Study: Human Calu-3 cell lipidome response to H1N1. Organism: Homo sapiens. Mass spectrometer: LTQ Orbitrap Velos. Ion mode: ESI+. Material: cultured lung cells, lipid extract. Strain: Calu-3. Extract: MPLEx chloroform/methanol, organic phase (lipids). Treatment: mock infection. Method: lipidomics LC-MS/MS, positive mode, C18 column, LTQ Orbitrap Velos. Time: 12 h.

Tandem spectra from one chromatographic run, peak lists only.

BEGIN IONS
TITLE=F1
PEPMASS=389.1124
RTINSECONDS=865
333.2037 999
346.9438 428
370.2381 401
371.2870 304
353.2327 259
331.2526 204
327.3037 202
295.0975 192
249.1398 136
200.9668 128
END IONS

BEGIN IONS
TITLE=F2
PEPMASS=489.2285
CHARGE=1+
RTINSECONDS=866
433.2130 999
432.2123 440
377.1327 185
471.2578 151
472.3017 132
401.0759 60
376.2182 60
431.3042 48
443.0687 44
353.1351 44
END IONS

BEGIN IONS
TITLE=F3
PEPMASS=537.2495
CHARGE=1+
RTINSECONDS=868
300.0623 999
299.0617 943
282.0508 871
416.0367 848
149.0448 815
281.0513 749
345.9771 295
344.9763 233
167.0551 230
415.0364 229
END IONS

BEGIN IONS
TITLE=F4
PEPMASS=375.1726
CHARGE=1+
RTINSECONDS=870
319.0639 999
239.2868 133
240.2586 55
279.1313 33
END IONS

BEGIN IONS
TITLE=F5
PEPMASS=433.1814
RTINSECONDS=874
433.1838 999
98.9843 545
210.9500 143
208.9532 105
377.0903 65
321.0297 25
320.9196 21
322.9163 18
END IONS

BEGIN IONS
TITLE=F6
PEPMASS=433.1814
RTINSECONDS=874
320.9096 999
322.9039 738
415.1918 639
309.1370 216
377.1059 210
104.9732 188
318.8771 144
337.1517 142
210.9352 105
208.9953 77
END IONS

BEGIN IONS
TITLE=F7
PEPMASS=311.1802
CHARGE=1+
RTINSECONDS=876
207.0928 999
233.1433 515
181.0712 265
293.1820 226
219.1510 76
205.1514 65
117.1062 51
193.0920 49
167.1513 46
294.2079 39
END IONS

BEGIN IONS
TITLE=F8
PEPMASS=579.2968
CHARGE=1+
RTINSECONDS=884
117.0100 999
331.1298 661
433.1536 585
387.1921 334
377.0909 251
359.0803 192
122.0712 126
465.1812 105
337.0246 87
369.1812 86
END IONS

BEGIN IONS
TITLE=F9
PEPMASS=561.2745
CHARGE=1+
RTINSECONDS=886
451.1496 999
544.3923 155
543.3687 144
501.2275 66
END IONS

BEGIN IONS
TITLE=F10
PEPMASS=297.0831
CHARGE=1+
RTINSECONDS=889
281.0013 999
279.1699 735
219.0475 229
261.1645 56
251.2091 34
END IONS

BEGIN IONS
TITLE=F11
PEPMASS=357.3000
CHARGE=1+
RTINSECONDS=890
340.9993 999
339.2191 698
245.2252 373
132.9804 286
268.9546 258
301.1684 237
237.1771 186
299.1403 158
269.9465 157
297.0252 155
END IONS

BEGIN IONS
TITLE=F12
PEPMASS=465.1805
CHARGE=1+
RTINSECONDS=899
433.1629 999
387.2118 638
409.1198 211
331.2227 32
END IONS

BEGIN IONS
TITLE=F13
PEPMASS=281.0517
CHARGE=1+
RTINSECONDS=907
263.2125 999
245.1326 235
235.2185 206
262.2188 93
221.0945 89
155.1486 87
263.9812 67
137.1663 46
161.1240 38
239.2156 33
END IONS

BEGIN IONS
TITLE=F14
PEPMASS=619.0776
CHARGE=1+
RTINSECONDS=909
601.0958 999
573.4152 185
155.1366 120
534.1118 119
601.8869 76
559.2429 49
575.2328 48
574.4766 45
473.2648 42
491.3464 36
END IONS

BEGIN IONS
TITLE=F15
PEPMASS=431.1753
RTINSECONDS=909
431.1748 999
98.9843 816
208.9530 260
210.9500 137
320.9194 41
375.1132 36
117.0700 33
243.0178 27
271.2053 25
END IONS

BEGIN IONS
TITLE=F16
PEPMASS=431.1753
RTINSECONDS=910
320.8451 999
375.0837 596
318.8934 554
335.1396 143
208.9718 88
413.1051 83
271.1712 62
210.9000 56
215.1578 38
237.1088 37
END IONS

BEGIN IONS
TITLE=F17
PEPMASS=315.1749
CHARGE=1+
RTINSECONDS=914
117.0503 999
193.0776 185
297.1625 160
195.0432 105
END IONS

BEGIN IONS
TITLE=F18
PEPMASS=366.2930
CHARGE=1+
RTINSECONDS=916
330.3424 999
348.1868 410
349.2322 339
331.3059 142
306.0829 118
274.2297 65
308.0005 55
246.2320 52
212.2380 46
309.1537 41
END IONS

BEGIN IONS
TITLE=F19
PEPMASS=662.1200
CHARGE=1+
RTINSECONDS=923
198.0224 999
170.0376 165
644.2548 49
575.0598 43
617.4994 36
END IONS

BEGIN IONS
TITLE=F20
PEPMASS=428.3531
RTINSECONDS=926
98.9842 999
208.9529 516
318.9215 106
111.0439 46
359.0290 33
END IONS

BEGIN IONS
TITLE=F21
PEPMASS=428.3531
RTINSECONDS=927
318.9170 999
270.2495 142
410.3173 122
208.9699 114
411.3216 87
341.0909 76
269.1747 73
343.2515 47
293.1637 37
384.0774 34
END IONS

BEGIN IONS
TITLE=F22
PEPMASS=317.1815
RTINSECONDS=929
118.0169 999
117.0426 842
299.2162 330
119.0937 193
195.1729 180
194.0610 150
197.1712 74
196.1594 67
193.0917 44
END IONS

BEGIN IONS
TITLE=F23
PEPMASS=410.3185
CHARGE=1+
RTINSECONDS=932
354.2548 999
395.2988 379
393.3697 126
392.2720 84
339.3073 38
END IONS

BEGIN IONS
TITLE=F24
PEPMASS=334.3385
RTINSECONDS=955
334.3379 999
120.0889 894
119.0857 685
121.0923 248
213.2408 194
214.2438 123
212.2373 54
215.2565 27
END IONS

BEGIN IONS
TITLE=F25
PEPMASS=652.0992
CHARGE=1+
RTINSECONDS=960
143.0702 999
115.0755 400
171.0647 175
184.0723 158
133.0858 77
331.0848 57
250.7972 54
420.1842 54
212.1690 54
536.3967 53
END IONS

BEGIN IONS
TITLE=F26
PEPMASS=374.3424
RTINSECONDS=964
239.2257 999
255.1964 241
136.0851 126
319.1960 43
END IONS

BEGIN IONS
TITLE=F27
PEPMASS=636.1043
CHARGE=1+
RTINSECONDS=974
618.8134 999
601.0323 498
580.2134 163
617.6387 158
579.2637 132
576.2460 106
619.4240 85
575.2617 58
573.0180 47
591.9680 38
END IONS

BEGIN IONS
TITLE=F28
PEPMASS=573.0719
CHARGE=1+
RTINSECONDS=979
555.3963 999
511.1873 464
556.2930 351
554.4669 225
564.6010 176
513.2117 170
537.4579 135
512.3755 132
529.2559 123
517.1107 115
END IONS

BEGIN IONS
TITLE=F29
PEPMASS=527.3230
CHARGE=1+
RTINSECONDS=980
510.3194 999
454.1169 470
398.1303 428
191.0786 381
509.5039 146
484.2701 42
467.0791 30
END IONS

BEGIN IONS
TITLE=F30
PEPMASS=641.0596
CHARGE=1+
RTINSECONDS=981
584.2471 999
585.3553 649
622.6960 599
581.0428 437
583.3036 410
623.4880 353
596.8126 263
435.1214 218
624.2823 155
569.9678 148
END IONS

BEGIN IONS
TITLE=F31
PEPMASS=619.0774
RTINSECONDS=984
601.3615 999
516.3400 889
600.6245 779
306.0114 611
573.3555 609
559.2675 549
306.9674 509
556.2307 328
534.3052 297
574.4525 295
END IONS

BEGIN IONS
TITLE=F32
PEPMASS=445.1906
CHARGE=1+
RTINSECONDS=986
389.0823 999
335.1059 602
271.1628 295
241.1538 237
333.1360 156
215.0642 124
279.0565 94
353.1765 79
429.0047 51
243.1447 33
END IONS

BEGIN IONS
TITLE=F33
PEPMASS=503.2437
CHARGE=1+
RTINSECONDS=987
486.3235 999
503.2509 436
485.2371 408
362.3115 187
447.2788 124
459.0472 96
297.0299 91
471.4084 81
443.2030 66
367.3020 54
END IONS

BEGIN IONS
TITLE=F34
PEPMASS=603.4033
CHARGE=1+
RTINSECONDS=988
545.3127 999
518.3846 710
585.3898 119
586.4294 97
493.1344 76
543.1349 62
507.1681 59
594.3538 42
341.3612 40
544.2467 38
END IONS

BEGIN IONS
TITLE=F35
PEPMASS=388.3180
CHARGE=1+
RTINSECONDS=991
269.2474 999
255.2319 143
223.0515 52
END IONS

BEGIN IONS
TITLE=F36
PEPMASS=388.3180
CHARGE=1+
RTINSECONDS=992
269.1936 999
371.1764 162
255.2430 100
370.1588 92
333.1703 78
269.9323 39
END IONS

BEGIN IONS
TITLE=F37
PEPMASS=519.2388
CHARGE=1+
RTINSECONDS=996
146.9816 999
460.2511 643
314.2769 481
167.0098 269
415.0357 189
377.0936 161
299.1426 110
459.2463 103
433.1544 90
163.0632 82
END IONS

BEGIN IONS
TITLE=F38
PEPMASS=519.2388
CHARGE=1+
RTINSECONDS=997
460.2286 999
463.2059 387
501.2969 318
459.1422 279
502.2579 144
461.0696 98
510.7609 89
415.0214 76
297.0829 63
491.3520 62
END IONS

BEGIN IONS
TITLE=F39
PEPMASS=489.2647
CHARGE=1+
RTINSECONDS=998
480.6825 999
471.2253 825
433.2399 778
401.1193 546
431.1873 532
432.5074 511
429.3279 460
472.3286 375
430.4448 343
375.2547 220
END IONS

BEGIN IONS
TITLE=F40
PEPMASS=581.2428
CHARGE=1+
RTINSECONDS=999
525.2025 999
563.3585 296
564.2573 132
565.2119 131
521.3046 109
526.1559 107
375.0659 88
495.9074 58
573.0063 57
572.2911 53
END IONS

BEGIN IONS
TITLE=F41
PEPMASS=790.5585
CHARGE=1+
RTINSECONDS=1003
605.5964 999
773.5388 768
591.4235 240
772.5737 107
782.0464 47
353.2396 46
309.1010 37
184.0084 37
END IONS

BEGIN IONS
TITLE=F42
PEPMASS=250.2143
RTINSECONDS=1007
250.2139 999
241.9876 103
223.9763 27
153.0695 14
164.9206 13
232.0764 10
162.1021 5
204.1377 5
END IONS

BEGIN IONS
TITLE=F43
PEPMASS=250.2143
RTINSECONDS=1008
232.1636 999
207.2210 165
179.2111 126
124.1413 112
181.9350 109
204.1983 95
190.1053 94
208.2576 81
219.7666 77
112.0673 77
END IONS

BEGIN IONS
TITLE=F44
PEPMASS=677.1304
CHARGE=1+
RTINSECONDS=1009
184.0728 999
515.3178 706
401.4800 158
585.2740 155
158.8909 148
394.6647 142
571.4465 140
233.1471 137
165.0970 133
96.9921 128
END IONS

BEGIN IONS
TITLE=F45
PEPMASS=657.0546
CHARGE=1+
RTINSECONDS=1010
657.0519 999
544.1953 440
364.1751 392
545.1946 333
363.1728 233
600.2596 221
601.2576 205
572.2678 115
308.1093 113
543.1814 98
END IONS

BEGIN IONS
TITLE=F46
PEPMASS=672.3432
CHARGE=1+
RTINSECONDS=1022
655.4666 999
654.1786 182
473.1035 66
612.3902 57
587.1338 53
640.3651 49
613.4028 46
626.4158 45
650.8667 43
607.2443 34
END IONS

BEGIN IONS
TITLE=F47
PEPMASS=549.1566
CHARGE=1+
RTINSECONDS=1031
531.3475 999
532.2585 643
540.3162 416
505.0758 291
461.3514 260
493.3512 242
116.9851 231
487.2058 197
443.3035 172
433.3652 153
END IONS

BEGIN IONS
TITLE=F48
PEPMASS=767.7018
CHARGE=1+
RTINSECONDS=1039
669.4717 999
750.5817 366
749.4626 121
664.4600 71
423.2675 49
651.7805 49
708.5865 43
735.5388 40
579.4469 38
726.4667 38
END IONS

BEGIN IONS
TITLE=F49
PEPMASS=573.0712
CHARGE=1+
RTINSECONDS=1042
554.3464 999
555.3155 817
184.0077 711
517.0321 649
511.1563 558
512.2155 390
556.2889 301
488.1606 264
513.2593 170
372.2227 127
END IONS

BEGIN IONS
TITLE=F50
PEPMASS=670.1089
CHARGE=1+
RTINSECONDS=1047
651.4966 999
652.5237 622
610.1766 378
335.2033 372
469.7636 359
555.5775 316
567.1680 308
607.4369 290
481.5499 288
653.3971 267
END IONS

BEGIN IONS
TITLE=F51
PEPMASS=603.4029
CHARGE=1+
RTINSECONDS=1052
518.4169 999
545.3818 426
585.2440 416
593.8799 344
515.4035 227
319.2493 223
341.2135 220
567.4149 188
543.0229 171
519.1636 155
END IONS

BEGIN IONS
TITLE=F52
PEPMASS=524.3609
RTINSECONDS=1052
184.0731 999
185.0768 213
186.0775 149
END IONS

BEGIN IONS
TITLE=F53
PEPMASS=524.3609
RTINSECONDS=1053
506.3928 999
184.0257 918
185.0270 286
186.0187 182
507.3665 67
339.3068 52
437.3585 34
END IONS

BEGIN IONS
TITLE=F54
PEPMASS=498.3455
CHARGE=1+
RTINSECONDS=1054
184.0730 999
104.1070 483
185.0768 399
186.0774 298
105.1103 159
437.2033 70
338.0262 68
480.3354 66
366.0211 58
124.9999 51
END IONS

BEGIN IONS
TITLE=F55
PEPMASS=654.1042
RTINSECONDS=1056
637.0123 999
635.4578 87
173.0721 64
645.3541 46
170.9736 45
END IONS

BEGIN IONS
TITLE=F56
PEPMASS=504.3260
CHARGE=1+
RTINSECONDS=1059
487.2936 999
363.2612 630
486.2982 459
504.3265 338
445.2231 54
495.7622 46
END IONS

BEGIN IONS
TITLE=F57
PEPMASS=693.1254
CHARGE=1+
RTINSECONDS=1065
675.6016 999
184.0316 602
633.4600 255
674.6774 252
649.3780 194
676.5193 161
648.5984 155
670.7560 113
580.8560 99
656.5676 99
END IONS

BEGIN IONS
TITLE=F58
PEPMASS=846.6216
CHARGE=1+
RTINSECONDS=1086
661.7007 999
761.5956 199
811.3177 156
828.2740 115
618.1227 113
787.5491 100
759.6334 100
829.2253 83
785.9232 78
786.8186 71
END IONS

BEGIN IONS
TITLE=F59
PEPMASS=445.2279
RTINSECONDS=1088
238.9792 999
427.2923 649
341.0016 324
225.0548 282
429.0609 216
337.1758 183
325.1228 169
428.2883 153
389.2205 148
172.9884 142
END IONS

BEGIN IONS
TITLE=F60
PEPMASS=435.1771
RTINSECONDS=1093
224.9787 999
435.1771 968
433.1613 286
98.9843 278
229.0022 248
183.0415 142
210.9500 110
223.9779 74
431.1464 55
379.1064 40
END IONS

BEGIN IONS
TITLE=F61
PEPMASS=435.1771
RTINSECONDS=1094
323.0047 999
228.9602 769
379.1060 756
433.1783 720
320.8940 448
324.8991 403
417.4294 197
210.9598 161
399.3300 99
375.2267 87
END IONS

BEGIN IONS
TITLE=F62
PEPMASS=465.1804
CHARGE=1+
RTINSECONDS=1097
433.1595 999
387.2092 568
409.1340 508
447.3276 108
446.3435 68
331.1908 36
377.1938 35
258.9964 32
END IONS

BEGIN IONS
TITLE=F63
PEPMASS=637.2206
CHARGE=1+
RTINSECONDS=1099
581.2420 999
525.1791 337
393.0847 153
113.0598 126
184.0724 112
491.3351 80
337.0220 57
463.3022 37
427.2765 30
END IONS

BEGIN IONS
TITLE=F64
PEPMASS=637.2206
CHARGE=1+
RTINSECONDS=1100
581.2409 999
491.3442 88
619.0784 65
525.2139 40
477.3562 40
457.4041 40
569.1171 40
505.3803 38
541.6050 32
END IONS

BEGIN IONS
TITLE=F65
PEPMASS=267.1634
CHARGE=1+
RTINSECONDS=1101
249.2279 999
211.0971 239
221.2031 173
203.2486 170
226.9112 135
147.0327 120
231.2395 109
123.1380 108
207.0552 107
250.2246 106
END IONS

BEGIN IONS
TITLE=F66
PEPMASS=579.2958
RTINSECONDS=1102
465.1347 999
523.0649 487
441.3283 303
549.1634 270
521.3006 241
561.3832 240
341.0756 185
390.9750 139
519.3629 133
467.0504 127
END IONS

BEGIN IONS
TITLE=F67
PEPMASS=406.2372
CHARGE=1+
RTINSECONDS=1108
388.4212 999
178.0023 639
370.0339 343
364.9838 182
264.1454 117
348.2815 115
361.2219 101
382.9978 96
336.2356 94
252.2001 91
END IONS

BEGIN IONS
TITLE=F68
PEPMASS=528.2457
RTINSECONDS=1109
353.1455 999
511.2302 796
510.3396 381
195.1346 363
283.1370 225
297.1458 116
269.1103 80
387.3613 72
125.1302 51
447.2516 43
END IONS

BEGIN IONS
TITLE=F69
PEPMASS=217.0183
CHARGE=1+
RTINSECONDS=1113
157.1494 999
199.1673 493
155.1002 285
173.0902 226
158.1797 215
175.1396 153
161.1864 90
176.0933 88
183.2183 87
200.1784 71
END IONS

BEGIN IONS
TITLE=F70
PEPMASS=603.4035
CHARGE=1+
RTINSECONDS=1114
585.4549 999
545.3069 894
518.3303 596
543.4175 504
319.3562 331
273.2291 328
341.3667 253
542.2413 235
544.3687 207
587.1867 200
END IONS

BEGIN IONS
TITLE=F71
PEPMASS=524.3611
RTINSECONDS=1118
506.3701 999
463.2080 514
507.4599 162
183.9857 130
274.1402 94
273.1278 80
331.2294 72
473.3491 64
185.0028 44
339.3243 39
END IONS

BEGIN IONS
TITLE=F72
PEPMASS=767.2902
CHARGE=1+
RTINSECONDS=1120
433.1198 999
767.2897 773
399.0780 501
415.1092 208
417.0889 60
273.1800 46
END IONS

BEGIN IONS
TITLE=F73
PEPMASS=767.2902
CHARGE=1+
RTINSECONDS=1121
415.1344 999
399.1014 266
END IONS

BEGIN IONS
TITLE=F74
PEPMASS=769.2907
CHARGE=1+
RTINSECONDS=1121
435.1175 999
769.2897 992
401.0756 505
417.1072 200
433.1196 152
434.1232 95
419.0863 68
399.0778 61
400.0811 50
415.1086 31
END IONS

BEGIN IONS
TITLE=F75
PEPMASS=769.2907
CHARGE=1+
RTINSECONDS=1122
769.2885 999
417.1068 365
563.1399 103
621.3054 91
401.0719 83
416.0733 36
415.0692 34
END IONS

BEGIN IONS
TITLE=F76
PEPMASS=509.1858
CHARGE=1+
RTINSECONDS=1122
223.0515 999
184.0731 944
509.1851 525
453.1224 509
397.0598 429
241.0623 407
159.0804 372
321.0286 190
175.0155 69
453.2163 45
END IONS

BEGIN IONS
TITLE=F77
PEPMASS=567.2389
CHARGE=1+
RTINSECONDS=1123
509.2780 999
285.1735 819
277.1837 717
267.1631 461
295.1942 403
308.2263 334
278.1883 97
286.1763 74
309.2288 73
303.1835 58
END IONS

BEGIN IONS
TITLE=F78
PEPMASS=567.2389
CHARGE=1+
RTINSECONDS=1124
509.3121 999
549.4160 104
548.3987 35
511.3300 30
END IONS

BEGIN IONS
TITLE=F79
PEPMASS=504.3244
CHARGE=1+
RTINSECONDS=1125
487.3012 999
486.2930 166
250.1853 130
461.2497 110
443.2174 81
363.4154 39
445.3247 38
END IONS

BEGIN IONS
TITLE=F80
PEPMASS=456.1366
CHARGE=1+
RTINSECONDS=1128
433.1195 999
399.0778 822
417.0887 105
415.1086 61
456.1349 50
359.0466 46
END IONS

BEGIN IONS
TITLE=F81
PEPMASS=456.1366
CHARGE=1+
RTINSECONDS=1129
415.0921 999
433.1528 77
416.1190 32
END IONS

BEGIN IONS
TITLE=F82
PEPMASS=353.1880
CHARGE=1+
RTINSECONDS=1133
83.0897 999
159.0610 802
297.2398 588
335.3600 481
215.1504 375
223.0923 213
293.1390 210
279.2008 199
211.0934 185
241.2080 101
END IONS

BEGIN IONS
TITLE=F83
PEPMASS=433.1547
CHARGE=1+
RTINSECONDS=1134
377.0473 999
335.1087 638
320.9676 339
279.0622 217
322.8733 83
215.1679 75
271.2165 72
244.9863 62
223.0390 51
END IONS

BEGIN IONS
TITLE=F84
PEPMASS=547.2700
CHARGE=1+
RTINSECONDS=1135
529.3757 999
491.3292 919
530.5134 489
487.3907 390
488.3458 208
319.0489 174
528.4786 127
435.1603 107
517.6683 106
503.5203 95
END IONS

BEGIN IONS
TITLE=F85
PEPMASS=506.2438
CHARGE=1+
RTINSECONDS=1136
250.1989 999
488.3499 340
251.2815 129
446.2178 124
475.9618 123
473.5774 75
401.8430 74
474.4126 45
471.4000 43
458.1962 43
END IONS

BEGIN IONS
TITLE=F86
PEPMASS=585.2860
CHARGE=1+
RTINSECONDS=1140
567.4029 999
356.1799 646
568.4110 399
540.3727 395
566.5692 295
550.5365 268
525.3140 240
527.4565 238
549.6154 173
357.0990 166
END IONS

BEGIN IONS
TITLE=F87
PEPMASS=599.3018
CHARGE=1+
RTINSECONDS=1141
541.2715 999
371.1501 401
581.4420 377
273.1796 258
553.3528 226
563.2543 194
525.4528 176
283.3187 145
456.2089 132
582.2855 129
END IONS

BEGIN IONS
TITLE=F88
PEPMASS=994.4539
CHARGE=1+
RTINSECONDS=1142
950.5814 999
766.3751 893
976.7596 714
951.6050 631
934.6403 523
586.1919 459
977.7585 454
524.3783 443
627.8403 442
907.7970 435
END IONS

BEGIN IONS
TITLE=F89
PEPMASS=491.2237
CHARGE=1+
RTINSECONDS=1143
491.2216 999
435.1593 590
379.0969 334
378.0952 207
434.1564 166
323.0338 102
322.0317 98
263.0192 70
283.2624 67
184.0731 56
END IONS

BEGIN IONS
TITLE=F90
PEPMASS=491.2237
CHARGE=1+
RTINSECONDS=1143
435.1349 999
434.1497 231
379.0744 227
378.0679 201
283.3008 53
433.3382 43
436.0537 32
377.0931 31
END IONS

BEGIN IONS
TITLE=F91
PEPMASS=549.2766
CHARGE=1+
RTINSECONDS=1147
531.4406 999
444.3714 793
462.3588 457
491.3374 229
461.3062 181
489.4059 127
184.1244 125
443.2903 125
433.1679 112
343.0816 95
END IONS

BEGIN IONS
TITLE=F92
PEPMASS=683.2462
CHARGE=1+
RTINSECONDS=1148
194.9734 999
664.7493 274
674.3364 239
627.3317 228
463.4540 145
665.5588 143
623.3193 133
622.4246 122
464.4097 119
639.1378 115
END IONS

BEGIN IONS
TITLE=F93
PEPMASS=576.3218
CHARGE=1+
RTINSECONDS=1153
433.1066 999
559.3329 399
558.3443 217
531.3453 156
489.2763 93
413.2981 73
557.5859 71
517.1236 60
520.2586 49
516.1696 48
END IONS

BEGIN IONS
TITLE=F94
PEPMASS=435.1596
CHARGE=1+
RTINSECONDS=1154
379.1080 999
322.9106 632
435.1555 445
320.8935 201
378.0669 201
324.8643 194
337.1451 181
228.9077 104
322.1374 74
210.8713 66
END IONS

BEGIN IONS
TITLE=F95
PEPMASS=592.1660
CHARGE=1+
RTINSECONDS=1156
551.1628 999
536.1437 241
495.0785 101
END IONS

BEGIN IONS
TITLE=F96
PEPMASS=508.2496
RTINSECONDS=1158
421.2121 999
490.3268 138
453.1834 114
447.4307 53
321.1811 47
472.1382 44
448.1555 43
397.0862 41
450.0251 38
491.1468 37
END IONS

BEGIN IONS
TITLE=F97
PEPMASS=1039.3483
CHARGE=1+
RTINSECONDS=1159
495.0749 999
513.0851 505
927.2204 313
479.0437 61
END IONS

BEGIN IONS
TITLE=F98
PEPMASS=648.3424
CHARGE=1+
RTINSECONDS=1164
592.1569 999
631.4028 650
184.0393 380
629.9348 377
588.2768 132
160.1296 113
305.2396 104
601.0420 98
589.4429 91
573.0416 90
END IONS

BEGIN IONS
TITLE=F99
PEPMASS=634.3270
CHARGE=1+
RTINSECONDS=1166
617.3774 999
578.1108 548
616.3245 240
574.2502 193
183.9988 118
549.0461 100
577.4365 99
552.1874 80
590.0769 80
571.1005 75
END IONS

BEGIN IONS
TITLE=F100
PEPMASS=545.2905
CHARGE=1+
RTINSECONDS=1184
487.2359 999
527.4360 137
485.2650 102
486.4364 66
283.2166 61
528.3440 51
488.9722 51
526.4590 47
460.1259 32
END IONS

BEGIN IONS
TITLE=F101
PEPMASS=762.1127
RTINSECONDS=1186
198.1323 999
744.6177 940
577.5624 557
183.9792 448
745.6770 266
170.0342 211
743.8250 142
675.1215 79
184.9883 79
548.3735 72
END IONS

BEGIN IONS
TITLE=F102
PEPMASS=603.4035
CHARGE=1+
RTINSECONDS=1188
545.4827 999
500.3249 894
585.3223 781
543.3369 748
547.3784 606
594.4423 505
483.3879 466
518.4352 465
499.2722 370
521.3825 360
END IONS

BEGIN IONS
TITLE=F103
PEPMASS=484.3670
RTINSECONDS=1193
104.1070 999
105.1104 356
484.3661 264
184.0730 238
185.0766 94
186.0774 65
124.9998 48
106.1107 43
END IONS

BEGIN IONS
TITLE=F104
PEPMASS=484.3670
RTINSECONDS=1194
104.0810 999
484.3705 529
467.4157 518
105.0693 420
466.4051 336
423.3822 178
425.1318 88
465.4911 79
424.2770 76
184.0673 58
END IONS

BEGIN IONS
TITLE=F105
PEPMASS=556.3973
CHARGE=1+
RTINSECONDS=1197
104.1071 999
556.3965 501
184.0731 210
END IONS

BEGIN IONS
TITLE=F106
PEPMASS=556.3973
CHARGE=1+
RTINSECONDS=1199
538.2800 999
539.4081 972
415.3755 860
497.4153 431
371.2430 312
496.2146 216
547.5049 209
469.3678 208
498.3047 151
520.0715 126
END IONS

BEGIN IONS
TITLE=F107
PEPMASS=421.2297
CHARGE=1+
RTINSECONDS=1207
365.1668 999
266.2843 451
267.2876 329
309.1041 88
END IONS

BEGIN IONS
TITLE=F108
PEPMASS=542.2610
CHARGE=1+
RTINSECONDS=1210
367.2511 999
525.1562 913
209.1576 499
283.2151 275
297.2261 102
311.0759 95
215.1013 86
482.3298 83
269.1290 52
366.3465 43
END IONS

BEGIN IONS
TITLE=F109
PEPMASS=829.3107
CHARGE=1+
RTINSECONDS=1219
829.3088 999
465.1281 661
431.0863 326
464.1327 77
449.0974 49
447.1185 48
463.1304 46
430.0920 32
429.0883 26
391.0546 25
END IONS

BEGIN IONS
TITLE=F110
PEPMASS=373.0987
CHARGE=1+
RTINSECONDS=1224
283.2628 999
284.2662 974
287.0064 526
357.0676 334
286.0090 83
187.0968 78
285.0094 57
111.0447 48
246.9579 38
END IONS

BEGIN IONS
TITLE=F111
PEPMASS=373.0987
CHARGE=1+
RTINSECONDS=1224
283.2064 999
357.0598 312
284.2763 96
355.1717 59
187.0336 40
END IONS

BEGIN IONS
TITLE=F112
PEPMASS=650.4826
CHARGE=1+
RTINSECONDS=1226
633.4747 999
307.2215 248
183.9745 107
632.4949 49
END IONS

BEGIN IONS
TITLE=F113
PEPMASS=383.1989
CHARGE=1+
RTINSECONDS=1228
365.2463 999
327.1827 395
323.1737 209
347.2134 166
325.0473 137
366.3028 112
225.0134 112
279.0527 76
223.1223 73
295.2545 70
END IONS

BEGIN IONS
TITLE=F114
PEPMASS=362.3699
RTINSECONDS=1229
362.3694 999
120.0890 184
119.0857 161
241.2721 54
121.0923 44
242.2750 38
240.2686 15
243.2871 9
244.2911 7
END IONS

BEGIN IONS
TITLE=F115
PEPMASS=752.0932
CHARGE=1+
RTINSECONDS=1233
735.0754 999
653.5902 216
734.2983 124
171.0024 107
733.3967 46
735.7272 44
654.6213 34
END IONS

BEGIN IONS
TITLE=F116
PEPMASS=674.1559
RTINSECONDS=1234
656.5175 999
210.0371 559
657.6070 80
655.6569 69
460.3605 33
595.5309 32
END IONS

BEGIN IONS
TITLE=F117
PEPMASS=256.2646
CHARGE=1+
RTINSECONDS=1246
238.2076 999
239.1655 312
197.0139 150
221.1595 150
228.2195 90
214.2018 76
151.1026 72
106.1016 71
198.0780 59
138.0494 55
END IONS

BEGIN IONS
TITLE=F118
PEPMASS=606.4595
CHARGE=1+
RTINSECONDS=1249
589.4948 999
307.2185 241
184.0285 111
588.5139 85
END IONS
